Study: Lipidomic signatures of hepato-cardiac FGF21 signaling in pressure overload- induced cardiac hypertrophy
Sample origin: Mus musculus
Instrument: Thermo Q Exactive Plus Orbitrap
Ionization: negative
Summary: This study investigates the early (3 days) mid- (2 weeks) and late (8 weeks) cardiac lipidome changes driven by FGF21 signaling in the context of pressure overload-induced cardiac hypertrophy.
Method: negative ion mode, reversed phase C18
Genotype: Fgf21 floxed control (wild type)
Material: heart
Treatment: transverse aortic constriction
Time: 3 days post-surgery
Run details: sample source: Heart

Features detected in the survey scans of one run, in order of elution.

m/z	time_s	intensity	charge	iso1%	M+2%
320.998	326	8.9e4	-	-	-
321.018	326	8.8e4	-	-	-
615.046	326	8.0e4	-	-	-
363.010	326	7.8e4	-	-	-
335.034	326	6.8e4	-	-	-
603.048	326	6.7e4	-	-	-
341.858	327	2.8e5	-	-	-
806.536	327	1.1e5	-	-	-
551.034	327	1.0e5	-	-	-
180.972	327	1.0e5	-	-	-
782.499	327	9.4e4	-	-	-
535.022	327	7.6e4	-	-	-
314.861	327	7.2e4	-	-	-
623.035	328	8.1e4	-	-	-
569.025	328	6.6e4	-	-	-
343.853	329	1.1e5	-	-	-
308.998	329	1.1e5	-	-	-
533.043	329	8.7e4	-	-	-
381.020	329	7.9e4	-	-	-
836.525	329	2.3e5	1	44	-
332.827	329	7.9e4	-	-	-
542.292	329	7.5e4	-	-	-
431.033	329	7.2e4	-	-	-
537.018	330	7.1e4	-	-	-
198.864	332	1.8e5	-	-	-
895.536	332	1.8e5	1	56	-
265.011	332	1.1e5	-	-	-
788.525	332	1.1e5	1	59	-
766.581	332	9.4e4	-	-	-
276.992	332	8.9e4	-	-	-
287.904	332	8.8e4	-	-	-
202.856	332	8.1e4	-	-	-
279.007	332	6.7e4	-	-	-
818.514	332	6.6e4	-	-	-
525.019	332	6.5e4	-	-	-
215.845	333	1.8e5	-	-	-
199.850	333	1.0e5	-	-	-
423.008	333	9.3e4	-	-	-
816.520	333	7.0e4	-	-	-
808.515	333	1.7e5	-	-	-
212.997	333	1.3e5	-	-	-
222.999	333	1.2e5	-	-	-
497.025	333	1.1e5	-	-	-
451.039	333	9.1e4	-	-	-
301.956	333	8.2e4	-	-	-
819.519	333	6.8e4	-	-	-
765.577	334	1.4e5	-	-	-
259.901	334	1.3e5	-	-	-
985.476	334	1.3e5	1	60	-
984.477	334	7.6e4	-	-	-
950.523	334	7.4e4	-	-	-
710.478	334	6.9e4	-	-	-
365.005	334	6.5e4	-	-	-
250.995	335	1.5e5	-	-	-
224.998	335	6.7e4	-	-	-
920.440	335	1.3e5	1	64	-
245.004	335	1.1e5	-	-	-
809.518	335	8.9e4	-	-	-
284.997	335	7.8e4	-	-	-
230.988	335	6.9e4	-	-	-
327.008	335	6.8e4	-	-	-
557.026	335	6.6e4	-	-	-
405.017	336	1.5e5	-	-	-
878.593	336	1.3e5	1	49	-
1271.749	337	2.0e5	1	63	39
218.988	337	1.5e5	-	-	-
305.003	337	8.1e4	-	-	-
924.578	337	9.5e4	1	83	-
832.551	338	1.8e5	1	54	-
238.995	338	9.8e4	-	-	-
575.053	338	7.2e4	-	-	-
790.504	339	2.0e5	1	44	-
808.551	339	1.7e5	-	-	-
245.004	339	1.1e5	-	-	-
262.995	339	1.0e5	-	-	-
643.041	339	8.1e4	-	-	-
435.028	339	8.1e4	-	-	-
277.011	339	8.0e4	-	-	-
589.032	339	7.7e4	-	-	-
758.499	339	7.3e4	-	-	-
220.887	339	6.7e4	-	-	-
549.038	339	6.6e4	-	-	-
937.443	340	1.9e5	-	-	-
765.528	340	7.7e4	-	-	-
298.996	340	7.6e4	-	-	-
231.005	340	7.2e4	-	-	-
585.057	340	6.9e4	-	-	-
317.007	340	6.5e4	-	-	-
790.520	341	1.5e5	-	-	-
925.409	341	1.0e5	-	-	-
505.012	341	8.8e4	-	-	-
399.010	341	7.3e4	-	-	-
411.010	341	6.9e4	-	-	-
854.496	341	1.6e5	1	59	-
230.988	341	1.2e5	-	-	-
555.029	341	7.6e4	-	-	-
1084.367	341	6.8e4	-	-	-
597.019	342	6.8e4	-	-	-
553.014	342	6.4e4	-	-	-
170.986	342	1.9e5	-	-	-
291.008	342	1.6e5	-	-	-
764.525	342	1.1e5	-	-	-
809.554	342	9.2e4	-	-	-
413.026	342	8.4e4	-	-	-
171.006	342	8.1e4	-	-	-
399.027	342	8.1e4	-	-	-
661.032	342	7.9e4	-	-	-
467.034	342	7.3e4	-	-	-
599.035	342	6.9e4	-	-	-
625.032	342	6.7e4	-	-	-
884.440	342	6.5e4	-	-	-
795.519	343	1.7e5	1	52	-
274.996	343	9.8e4	-	-	-
563.016	343	9.4e4	-	-	-
946.455	343	8.5e4	-	-	-
473.005	343	8.2e4	-	-	-
527.035	343	8.0e4	-	-	-
285.001	343	7.8e4	-	-	-
485.025	343	7.7e4	-	-	-
343.003	343	7.5e4	-	-	-
509.044	343	7.0e4	-	-	-
489.038	343	7.0e4	-	-	-
657.020	343	6.5e4	-	-	-
212.997	344	9.7e4	-	-	-
1000.493	344	7.6e4	-	-	-
545.026	344	7.3e4	-	-	-
477.038	344	6.7e4	-	-	-
545.043	344	6.6e4	-	-	-
187.106	344	1.0e5	-	-	-
998.492	344	9.6e4	-	-	-
403.022	344	9.1e4	-	-	-
571.041	344	8.5e4	-	-	-
287.013	344	8.0e4	-	-	-
559.022	344	7.8e4	-	-	-
964.539	344	7.6e4	-	-	-
495.029	344	7.6e4	-	-	-
481.333	344	6.9e4	-	-	-
573.037	344	6.9e4	-	-	-
744.498	345	1.3e5	-	-	-
300.992	345	1.1e5	-	-	-
401.006	345	1.1e5	-	-	-
427.021	345	8.4e4	-	-	-
367.021	345	8.2e4	-	-	-
353.005	345	8.1e4	-	-	-
575.016	345	7.5e4	-	-	-
563.034	345	7.4e4	-	-	-
675.047	345	7.2e4	-	-	-
453.018	345	7.2e4	-	-	-
249.016	345	7.1e4	-	-	-
827.556	346	1.3e5	-	-	-
527.015	346	6.6e4	-	-	-
353.025	346	1.2e5	-	-	-
332.999	346	8.5e4	-	-	-
495.009	346	7.3e4	-	-	-
171.019	346	6.9e4	-	-	-
999.491	347	1.3e5	-	-	-
245.004	347	8.1e4	-	-	-
949.475	347	7.8e4	-	-	-
686.477	348	1.4e5	-	-	-
415.022	348	1.2e5	-	-	-
367.004	348	7.4e4	-	-	-
253.010	348	6.6e4	-	-	-
387.027	348	1.3e5	-	-	-
215.013	348	8.3e4	-	-	-
759.567	348	7.4e4	-	-	-
409.031	348	6.5e4	-	-	-
784.515	349	1.2e5	1	55	-
220.887	349	1.2e5	-	-	-
244.985	349	7.3e4	-	-	-
467.014	349	6.9e4	-	-	-
449.007	349	6.4e4	-	-	-
361.012	349	6.4e4	-	-	-
778.570	350	1.6e5	1	46	-
212.997	350	1.2e5	-	-	-
301.956	350	7.4e4	-	-	-
217.009	350	7.1e4	-	-	-
834.567	352	2.7e5	1	53	-
379.021	352	6.6e4	-	-	-
845.429	353	2.7e5	1	51	19
198.864	353	1.4e5	-	-	-
892.548	353	1.3e5	1	50	-
259.901	353	1.3e5	-	-	-
199.850	353	1.0e5	-	-	-
230.988	353	9.4e4	-	-	-
417.017	353	8.5e4	-	-	-
202.856	353	8.4e4	-	-	-
377.025	353	7.8e4	-	-	-
287.904	353	6.8e4	-	-	-
296.997	353	6.6e4	-	-	-
848.547	353	1.7e5	-	-	-
215.845	353	1.6e5	-	-	-
890.593	355	6.8e4	-	-	-
790.540	355	2.1e5	1	50	-
762.530	355	1.0e5	1	57	-
260.999	357	6.5e4	-	-	-
341.004	357	1.6e5	-	-	-
766.541	357	1.5e5	1	51	-
623.035	357	6.7e4	-	-	-
885.551	358	2.1e5	1	55	-
245.004	358	9.3e4	-	-	-
